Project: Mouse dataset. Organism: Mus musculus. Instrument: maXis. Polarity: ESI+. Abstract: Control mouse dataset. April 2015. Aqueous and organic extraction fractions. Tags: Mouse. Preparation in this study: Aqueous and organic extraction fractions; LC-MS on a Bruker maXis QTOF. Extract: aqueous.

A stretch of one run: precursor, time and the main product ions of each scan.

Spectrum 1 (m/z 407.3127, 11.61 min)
153.023 → 5
201.086 → 5
233.111 → 4
271.161 → 4
319.192 → 4
321.207 → 70
322.210 → 12
339.221 → 100
340.225 → 22
341.224 → 5
356.152 → 4
357.227 → 27
358.226 → 5
359.235 → 4
360.318 → 7
363.250 → 4
405.305 → 4
407.312 → 54

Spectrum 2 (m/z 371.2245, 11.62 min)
95.087 → 8
131.000 → 9
135.112 → 8
197.045 → 8
205.004 → 8
232.086 → 8
233.084 → 12
235.085 → 8
252.972 → 9
279.125 → 8
296.128 → 9
317.184 → 9
323.216 → 9
333.948 → 8
339.224 → 8
341.267 → 8
369.208 → 8
371.223 → 100

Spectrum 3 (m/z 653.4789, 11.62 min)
355.252 → 2
369.209 → 4
371.225 → 100
372.229 → 27
373.227 → 4
389.235 → 22
390.237 → 4

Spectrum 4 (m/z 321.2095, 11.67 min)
95.084 → 20
97.073 → 24
105.075 → 18
107.084 → 18
111.982 → 19
121.101 → 30
135.113 → 41
139.113 → 23
151.082 → 19
153.126 → 28
163.147 → 31
167.054 → 18
167.144 → 19
177.159 → 19
247.239 → 30
265.249 → 38
301.164 → 19
321.207 → 100

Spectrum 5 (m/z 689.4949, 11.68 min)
135.120 → 7
147.116 → 6
184.072 → 44
263.139 → 6
321.212 → 6
327.228 → 6
332.288 → 5
337.274 → 11
353.231 → 25
354.225 → 6
354.260 → 5
367.212 → 7
371.229 → 8
377.237 → 6
409.256 → 22
410.265 → 6
687.472 → 27
689.494 → 100

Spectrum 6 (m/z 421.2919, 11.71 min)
93.072 → 6
149.107 → 7
153.020 → 7
164.029 → 7
184.076 → 6
188.007 → 6
277.104 → 7
313.200 → 9
321.207 → 8
331.217 → 18
331.295 → 7
339.230 → 14
343.165 → 6
355.195 → 8
357.216 → 6
375.227 → 9
389.414 → 6
421.293 → 100

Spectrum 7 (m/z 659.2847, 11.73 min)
146.981 → 6
173.080 → 4
184.069 → 7
321.207 → 5
327.221 → 6
336.176 → 6
337.182 → 4
339.224 → 9
347.221 → 8
348.232 → 5
353.242 → 8
365.239 → 6
371.231 → 8
375.219 → 6
377.244 → 33
599.416 → 4
657.463 → 4
659.284 → 100

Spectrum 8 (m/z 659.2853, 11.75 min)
91.051 → 4
252.076 → 4
337.268 → 4
339.217 → 4
339.229 → 4
347.224 → 17
348.223 → 7
351.240 → 5
353.242 → 8
365.234 → 15
366.239 → 16
375.214 → 4
377.243 → 5
378.252 → 6
561.335 → 5
656.450 → 6
657.462 → 4
659.283 → 100

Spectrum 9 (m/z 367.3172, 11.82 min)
111.118 → 20
135.114 → 17
147.115 → 20
161.130 → 49
166.070 → 15
179.184 → 16
189.171 → 16
201.083 → 22
288.172 → 16
319.188 → 16
321.208 → 71
322.218 → 15
339.218 → 100
340.223 → 19
347.219 → 47
357.236 → 27
365.234 → 36
367.317 → 67

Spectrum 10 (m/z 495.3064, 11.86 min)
104.102 → 13
143.071 → 8
149.019 → 8
184.073 → 100
185.078 → 23
223.157 → 8
240.097 → 10
249.229 → 8
265.110 → 8
287.167 → 9
313.295 → 8
323.753 → 9
340.234 → 15
347.219 → 11
357.237 → 10
357.277 → 9
481.256 → 12
495.309 → 23

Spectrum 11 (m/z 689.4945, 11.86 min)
184.071 → 16
263.134 → 12
322.022 → 10
335.224 → 13
343.193 → 10
347.226 → 21
353.259 → 10
356.724 → 10
365.234 → 11
369.256 → 9
378.259 → 15
409.252 → 26
493.350 → 12
571.363 → 9
686.453 → 11
687.412 → 9
687.476 → 21
689.496 → 100

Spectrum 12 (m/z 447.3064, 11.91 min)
107.088 → 19
155.011 → 14
156.106 → 11
162.915 → 11
178.226 → 14
185.085 → 12
297.192 → 12
308.279 → 12
310.130 → 14
319.210 → 13
321.199 → 32
337.142 → 12
337.264 → 11
355.252 → 13
357.232 → 14
379.316 → 11
444.337 → 12
447.308 → 100

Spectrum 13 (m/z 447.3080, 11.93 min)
98.982 → 5
145.083 → 5
154.947 → 5
158.079 → 6
164.969 → 4
177.162 → 5
189.092 → 4
216.963 → 5
230.180 → 5
321.212 → 4
333.152 → 4
337.269 → 7
339.221 → 8
344.209 → 5
359.257 → 9
381.311 → 6
413.315 → 5
447.305 → 100

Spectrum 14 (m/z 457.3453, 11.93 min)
116.053 → 21
156.056 → 9
172.079 → 12
173.077 → 11
240.267 → 23
241.268 → 12
252.080 → 11
255.217 → 11
264.267 → 9
281.223 → 10
298.254 → 100
299.258 → 21
300.252 → 10
305.235 → 10
308.331 → 12
339.220 → 23
354.337 → 18
457.340 → 30

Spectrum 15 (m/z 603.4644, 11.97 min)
126.055 → 10
184.072 → 16
207.999 → 10
314.699 → 10
319.193 → 20
320.197 → 10
321.208 → 100
322.213 → 39
332.715 → 17
337.201 → 31
339.221 → 95
340.224 → 11
342.221 → 11
343.044 → 10
357.228 → 39
401.784 → 11
444.797 → 13
450.785 → 13

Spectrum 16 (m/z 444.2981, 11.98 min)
123.112 → 15
135.121 → 16
145.017 → 20
145.085 → 40
167.067 → 12
191.145 → 13
200.006 → 13
263.235 → 17
319.189 → 69
320.198 → 14
337.202 → 100
337.270 → 43
338.278 → 12
342.204 → 15
355.219 → 17
359.255 → 16
375.217 → 14
407.310 → 13

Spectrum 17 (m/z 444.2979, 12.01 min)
97.099 → 21
127.004 → 33
145.084 → 80
219.050 → 35
224.127 → 21
303.233 → 36
319.195 → 97
319.367 → 23
321.202 → 27
337.203 → 100
337.270 → 92
339.215 → 42
339.281 → 21
343.199 → 26
359.255 → 37
381.661 → 20
407.314 → 30
441.373 → 22

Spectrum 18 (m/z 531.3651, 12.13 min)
143.019 → 13
146.976 → 13
187.072 → 12
195.102 → 12
207.067 → 16
229.945 → 14
251.123 → 13
262.250 → 19
337.193 → 12
341.291 → 14
355.241 → 14
370.255 → 23
370.759 → 13
390.294 → 12
471.271 → 14
471.309 → 12
529.454 → 13
531.362 → 100

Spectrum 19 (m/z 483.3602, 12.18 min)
104.106 → 21
141.072 → 12
143.093 → 12
172.076 → 17
184.071 → 18
192.183 → 16
266.284 → 39
290.277 → 13
323.226 → 24
324.270 → 100
325.273 → 32
341.234 → 26
342.305 → 19
359.236 → 17
359.267 → 12
380.351 → 15
437.350 → 14
483.356 → 39

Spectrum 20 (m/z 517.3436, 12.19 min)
120.080 → 39
146.984 → 13
166.086 → 19
184.073 → 18
206.062 → 18
266.283 → 56
307.249 → 13
313.276 → 17
324.271 → 100
325.278 → 32
326.274 → 15
368.331 → 14
414.336 → 30
415.339 → 16
447.299 → 13
459.246 → 27
460.258 → 22
517.345 → 56

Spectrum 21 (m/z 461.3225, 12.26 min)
97.061 → 12
130.996 → 12
141.895 → 11
159.095 → 12
174.989 → 12
229.071 → 21
231.054 → 13
233.149 → 13
265.150 → 14
266.094 → 12
271.114 → 12
337.265 → 12
347.752 → 13
359.220 → 12
359.247 → 12
391.187 → 12
419.141 → 20
461.323 → 100

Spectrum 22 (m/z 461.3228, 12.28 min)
109.974 → 5
155.982 → 5
159.100 → 11
195.183 → 7
201.026 → 5
201.085 → 5
203.063 → 6
208.025 → 6
224.106 → 5
337.123 → 5
337.278 → 10
338.200 → 5
341.194 → 5
359.216 → 6
359.249 → 10
390.267 → 6
423.303 → 6
461.323 → 100

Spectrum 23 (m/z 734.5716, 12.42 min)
126.022 → 42
184.073 → 100
252.267 → 31
264.275 → 28
282.276 → 37
283.282 → 17
300.289 → 26
337.253 → 28
344.286 → 16
355.264 → 16
379.266 → 21
480.279 → 25
536.509 → 33
554.512 → 83
555.518 → 19
556.512 → 16
572.523 → 48
573.521 → 23

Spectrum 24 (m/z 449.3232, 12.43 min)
111.115 → 7
125.139 → 6
135.077 → 6
137.086 → 7
140.078 → 6
145.090 → 6
187.033 → 10
188.106 → 6
190.040 → 6
203.131 → 6
222.014 → 6
284.122 → 6
300.211 → 6
339.283 → 18
340.291 → 9
341.236 → 9
373.197 → 6
449.325 → 100

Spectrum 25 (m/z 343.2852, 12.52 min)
91.929 → 3
96.079 → 3
101.013 → 3
124.999 → 26
127.002 → 3
138.086 → 3
151.848 → 3
166.061 → 6
167.078 → 3
173.127 → 3
184.072 → 100
185.076 → 8
208.200 → 3
242.254 → 3
256.265 → 11
264.268 → 65
265.271 → 12
266.278 → 4

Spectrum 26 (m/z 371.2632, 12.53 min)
96.009 → 15
136.931 → 35
154.939 → 15
162.945 → 100
180.956 → 46
184.076 → 20
222.018 → 29
239.140 → 17
240.031 → 18
244.019 → 16
248.149 → 15
254.138 → 17
262.251 → 24
264.267 → 38
343.221 → 17
362.261 → 38
362.758 → 17
371.260 → 41

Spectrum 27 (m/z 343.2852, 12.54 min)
93.072 → 2
95.088 → 3
96.078 → 2
107.083 → 4
111.041 → 3
124.999 → 17
145.109 → 2
166.062 → 5
184.072 → 100
185.074 → 4
210.137 → 3
222.227 → 4
256.261 → 7
263.739 → 4
264.267 → 73
265.273 → 9
266.277 → 5
294.231 → 2

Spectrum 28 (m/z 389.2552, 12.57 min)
104.106 → 25
118.920 → 30
136.930 → 24
162.945 → 100
180.954 → 69
184.073 → 26
198.964 → 36
222.018 → 27
240.035 → 50
248.145 → 25
253.151 → 23
258.047 → 21
264.267 → 54
266.141 → 25
362.258 → 58
371.262 → 47
371.769 → 28
380.266 → 20

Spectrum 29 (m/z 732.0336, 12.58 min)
104.107 → 7
146.979 → 6
184.073 → 100
185.077 → 9
186.078 → 4
258.004 → 4
264.268 → 4
280.264 → 6
472.289 → 6
472.782 → 11
502.499 → 7
520.503 → 10
521.261 → 11
522.260 → 13
523.256 → 8
543.483 → 6
544.500 → 5
729.507 → 5

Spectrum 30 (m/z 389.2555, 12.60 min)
95.083 → 16
104.104 → 23
118.921 → 23
136.929 → 25
162.948 → 93
180.957 → 100
184.075 → 27
198.965 → 24
222.016 → 16
240.032 → 24
252.142 → 18
258.044 → 17
264.269 → 62
266.146 → 16
362.260 → 54
362.407 → 16
362.753 → 23
371.260 → 51

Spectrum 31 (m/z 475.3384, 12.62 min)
126.026 → 9
167.007 → 10
176.104 → 9
184.071 → 10
192.940 → 10
216.125 → 9
226.991 → 10
242.150 → 13
243.156 → 11
258.183 → 62
264.265 → 12
308.296 → 10
323.259 → 10
337.200 → 9
337.266 → 9
425.287 → 11
460.253 → 10
475.336 → 100

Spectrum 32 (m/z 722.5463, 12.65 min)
146.981 → 18
184.072 → 43
185.077 → 6
264.268 → 3
280.265 → 2
502.492 → 9
503.501 → 3
520.507 → 6
521.511 → 3
540.468 → 4
542.489 → 100
543.490 → 22
557.522 → 2
666.480 → 90
667.483 → 26
693.008 → 3
722.549 → 5

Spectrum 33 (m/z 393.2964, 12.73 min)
135.124 → 10
136.931 → 12
149.028 → 10
154.944 → 10
162.948 → 26
180.956 → 32
184.074 → 38
198.971 → 13
222.021 → 14
239.144 → 17
240.034 → 16
264.266 → 19
362.260 → 16
362.923 → 11
371.264 → 20
391.203 → 14
391.365 → 11
393.295 → 100

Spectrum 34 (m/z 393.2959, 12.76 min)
125.001 → 13
149.022 → 83
150.024 → 15
162.949 → 22
165.929 → 11
168.027 → 12
184.074 → 33
218.193 → 13
222.021 → 17
257.133 → 11
264.266 → 15
281.167 → 20
350.351 → 12
362.268 → 19
362.768 → 13
371.264 → 37
372.267 → 17
393.293 → 100

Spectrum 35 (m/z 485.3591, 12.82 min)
121.098 → 8
160.128 → 9
167.059 → 10
172.072 → 16
184.075 → 9
222.061 → 8
243.832 → 9
247.047 → 9
268.306 → 12
327.927 → 8
337.204 → 10
341.305 → 18
372.271 → 8
373.290 → 9
381.280 → 9
385.438 → 8
454.126 → 9
485.361 → 100

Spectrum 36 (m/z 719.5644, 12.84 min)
184.073 → 100
185.074 → 8
252.268 → 3
264.267 → 13
265.272 → 7
282.278 → 25
283.280 → 5
308.294 → 5
336.233 → 3
339.288 → 11
340.294 → 3
385.272 → 3
506.497 → 3
519.496 → 3
520.513 → 4
536.505 → 3
537.505 → 3
719.562 → 3

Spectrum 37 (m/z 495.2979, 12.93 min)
98.978 → 14
104.104 → 10
105.108 → 6
142.995 → 5
161.129 → 5
184.074 → 84
185.074 → 5
188.113 → 6
203.029 → 5
216.140 → 6
221.229 → 5
314.273 → 6
322.347 → 8
337.243 → 8
371.761 → 5
456.351 → 6
478.332 → 7
495.299 → 100

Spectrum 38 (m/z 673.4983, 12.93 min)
106.075 → 5
282.279 → 57
285.237 → 7
335.213 → 9
337.235 → 9
337.275 → 8
343.268 → 5
357.276 → 6
380.255 → 5
391.244 → 12
392.261 → 6
393.259 → 6
457.282 → 5
490.816 → 5
606.544 → 5
670.436 → 5
671.483 → 58
673.499 → 100

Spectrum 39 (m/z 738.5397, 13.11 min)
146.981 → 48
184.072 → 100
185.076 → 9
279.264 → 5
531.473 → 5
533.493 → 19
534.500 → 6
553.455 → 8
555.475 → 11
556.484 → 6
599.506 → 8
677.448 → 31
678.449 → 13
679.466 → 42
680.471 → 24
681.462 → 5
736.521 → 36
738.539 → 52

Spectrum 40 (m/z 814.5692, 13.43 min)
146.980 → 35
184.073 → 100
185.075 → 29
186.078 → 13
479.326 → 7
526.339 → 7
609.529 → 20
610.522 → 8
629.495 → 20
631.501 → 18
753.479 → 26
754.485 → 13
755.495 → 50
756.506 → 18
757.522 → 9
811.603 → 7
812.557 → 21
814.570 → 32

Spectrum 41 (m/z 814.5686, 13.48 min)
146.980 → 16
184.072 → 100
185.075 → 17
186.076 → 11
279.266 → 9
478.323 → 5
609.523 → 8
629.482 → 8
630.493 → 7
631.504 → 11
753.475 → 26
754.489 → 9
755.489 → 24
756.500 → 13
757.489 → 6
791.575 → 6
812.563 → 12
814.557 → 28

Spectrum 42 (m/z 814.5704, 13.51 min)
121.103 → 6
146.980 → 14
184.073 → 100
186.081 → 5
279.270 → 6
478.334 → 7
504.345 → 5
630.499 → 7
631.502 → 14
632.500 → 6
635.496 → 7
753.478 → 22
754.493 → 9
755.501 → 38
756.495 → 23
757.503 → 7
812.552 → 13
814.566 → 27

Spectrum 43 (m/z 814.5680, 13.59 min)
146.980 → 27
184.072 → 100
185.074 → 11
186.075 → 4
279.268 → 6
629.490 → 5
631.503 → 14
632.505 → 5
633.504 → 5
635.504 → 8
753.482 → 6
754.501 → 8
755.505 → 17
756.500 → 8
757.509 → 6
758.518 → 5
812.576 → 5
814.564 → 18

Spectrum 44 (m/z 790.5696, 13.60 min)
125.000 → 3
146.982 → 30
184.073 → 100
185.075 → 10
279.270 → 5
585.522 → 6
586.522 → 3
605.489 → 10
606.486 → 6
607.499 → 11
608.508 → 4
729.480 → 24
730.485 → 12
731.496 → 28
732.501 → 13
733.508 → 4
788.552 → 21
790.567 → 27

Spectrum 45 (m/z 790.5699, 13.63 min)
146.982 → 25
147.983 → 3
184.073 → 100
185.076 → 7
279.265 → 6
502.324 → 3
583.509 → 3
585.521 → 8
605.492 → 7
606.496 → 4
607.503 → 10
729.481 → 22
730.483 → 11
731.494 → 32
732.497 → 12
733.504 → 6
788.555 → 19
790.565 → 22

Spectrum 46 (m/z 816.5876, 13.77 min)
146.981 → 37
184.072 → 100
185.080 → 23
611.529 → 16
612.545 → 12
613.547 → 12
632.494 → 9
633.518 → 23
634.514 → 14
755.488 → 18
757.504 → 43
758.510 → 21
758.520 → 17
759.512 → 10
813.593 → 10
814.568 → 17
815.043 → 11
816.581 → 48

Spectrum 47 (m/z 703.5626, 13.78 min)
184.072 → 100
185.075 → 11
261.256 → 5
266.281 → 6
279.266 → 4
289.769 → 4
313.280 → 4
337.269 → 5
338.284 → 4
339.288 → 34
340.292 → 8
364.253 → 8
365.264 → 6
429.274 → 4
560.505 → 4
561.529 → 4
562.680 → 4
648.106 → 4

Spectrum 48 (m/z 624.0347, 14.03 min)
413.972 → 3
415.978 → 3
455.990 → 2
475.998 → 5
477.988 → 7
540.006 → 16
558.016 → 6
622.029 → 100
624.034 → 3

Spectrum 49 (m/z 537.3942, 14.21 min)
56.968 → 4
91.057 → 5
152.040 → 5
252.277 → 5
264.266 → 10
265.259 → 5
269.080 → 6
282.278 → 28
283.283 → 17
284.301 → 5
296.321 → 4
299.300 → 15
310.334 → 4
389.909 → 6
512.790 → 5
518.367 → 4
535.443 → 6
537.391 → 100

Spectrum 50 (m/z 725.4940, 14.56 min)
115.960 → 18
164.004 → 14
302.201 → 15
447.290 → 17
489.314 → 14
521.339 → 17
532.366 → 15
541.863 → 15
551.369 → 17
605.887 → 16
612.440 → 14
642.520 → 16
707.990 → 16
709.807 → 17
710.582 → 17
710.725 → 15
723.746 → 16
725.499 → 100

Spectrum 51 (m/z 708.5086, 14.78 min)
434.934 → 9
439.202 → 20
478.327 → 20
495.216 → 10
495.264 → 48
496.264 → 14
551.327 → 100
552.332 → 24
607.390 → 94
608.390 → 48
609.401 → 14
643.514 → 9
663.450 → 77
664.453 → 37
665.454 → 16
677.443 → 10
706.239 → 13
706.483 → 12

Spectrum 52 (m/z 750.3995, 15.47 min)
273.081 → 8
438.790 → 7
469.976 → 8
499.652 → 9
660.942 → 8
682.113 → 9
696.204 → 8
709.373 → 100
710.384 → 47
711.374 → 39
712.382 → 28
727.472 → 8
730.392 → 8
731.510 → 7
732.516 → 8
734.375 → 10
746.746 → 8
747.246 → 7

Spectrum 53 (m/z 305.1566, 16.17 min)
100.954 → 8
118.972 → 7
123.088 → 9
154.977 → 7
162.105 → 11
163.103 → 8
170.973 → 8
203.089 → 8
215.091 → 9
230.854 → 9
235.141 → 9
235.162 → 9
235.901 → 8
244.124 → 10
253.168 → 7
274.150 → 8
278.179 → 9
305.155 → 100

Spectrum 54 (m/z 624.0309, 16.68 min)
393.972 → 3
413.978 → 2
415.970 → 2
455.985 → 2
475.991 → 4
477.988 → 5
540.005 → 12
558.015 → 4
622.029 → 100
624.030 → 3

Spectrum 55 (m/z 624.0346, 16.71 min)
393.969 → 4
415.973 → 2
455.988 → 3
475.991 → 3
477.988 → 5
540.005 → 12
558.015 → 6
622.028 → 100
624.032 → 3
